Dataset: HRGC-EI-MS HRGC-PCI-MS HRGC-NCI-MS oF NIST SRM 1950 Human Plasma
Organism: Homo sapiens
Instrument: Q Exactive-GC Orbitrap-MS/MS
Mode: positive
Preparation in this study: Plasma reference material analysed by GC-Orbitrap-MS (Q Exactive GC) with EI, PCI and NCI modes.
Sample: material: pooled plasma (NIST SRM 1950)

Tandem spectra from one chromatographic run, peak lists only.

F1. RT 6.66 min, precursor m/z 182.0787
strong (>30%): 68.9948 140.0320
medium (5-30%): 55.0542 58.0287 60.0244 78.0152 90.0351 112.0370
weak (<5%): 57.9690 84.0809 85.0009 108.0256 110.0213 128.0319

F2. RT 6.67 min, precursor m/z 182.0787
strong (>30%): 68.9948 140.0320
medium (5-30%): 55.0542 60.0244 78.0151 90.0351 112.0371
weak (<5%): 58.0288 58.9479 84.0810 94.0774 110.0213 122.0087 128.0321

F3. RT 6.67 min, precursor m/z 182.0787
strong (>30%): 68.9947 140.0319
medium (5-30%): 55.0542 58.0288 60.0244 78.0151 90.0351 112.0369
weak (<5%): 51.9140 54.0530 55.9212 59.0561 110.0214 123.1030

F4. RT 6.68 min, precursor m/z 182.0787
strong (>30%): 68.9948 140.0319
medium (5-30%): 60.0244 71.0375 75.0688 78.0151 78.9424 86.9865 90.0350 96.0368 107.8949 112.0370 132.9574 138.1331

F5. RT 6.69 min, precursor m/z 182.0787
strong (>30%): 68.9948 140.0320
medium (5-30%): 55.0542 58.0287 60.0244 78.0151 90.0351 112.0369
weak (<5%): 50.9536 59.0622 111.9902 121.1090

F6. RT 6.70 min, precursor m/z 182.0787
strong (>30%): 68.9948 140.0320
medium (5-30%): 55.0542 58.0288 60.0245 78.0151 90.0351 110.0214 112.0370
weak (<5%): 82.8953 84.0809 90.0276 110.9512 128.0322

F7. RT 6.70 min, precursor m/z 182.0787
strong (>30%): 68.9948 140.0320
medium (5-30%): 55.0542 58.0287 60.0244 78.0151 90.0351 112.0370
weak (<5%): 62.9225 81.9340 84.0809 107.9656 110.0213 128.0319

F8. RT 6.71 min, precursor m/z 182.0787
strong (>30%): 68.9948 140.0320
medium (5-30%): 55.0542 58.0288 60.0244 78.0151 90.0350 112.0371
weak (<5%): 60.0844 63.9187 87.1125 88.1022 89.0640 128.0319

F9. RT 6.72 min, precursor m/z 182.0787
strong (>30%): 68.9948 140.0320
medium (5-30%): 51.0177 57.0345 58.0287 60.0246 62.0228 78.0151 78.0867 90.0350 94.0891 112.0371 166.0692

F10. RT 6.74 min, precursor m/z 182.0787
strong (>30%): 68.9948 140.0320
medium (5-30%): 55.0542 58.0287 60.0244 78.0151 90.0351 112.0370 128.0319

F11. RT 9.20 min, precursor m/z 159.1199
strong (>30%): 73.0469 91.0575
medium (5-30%): 93.0339 115.0543 151.9859
weak (<5%): 78.8716
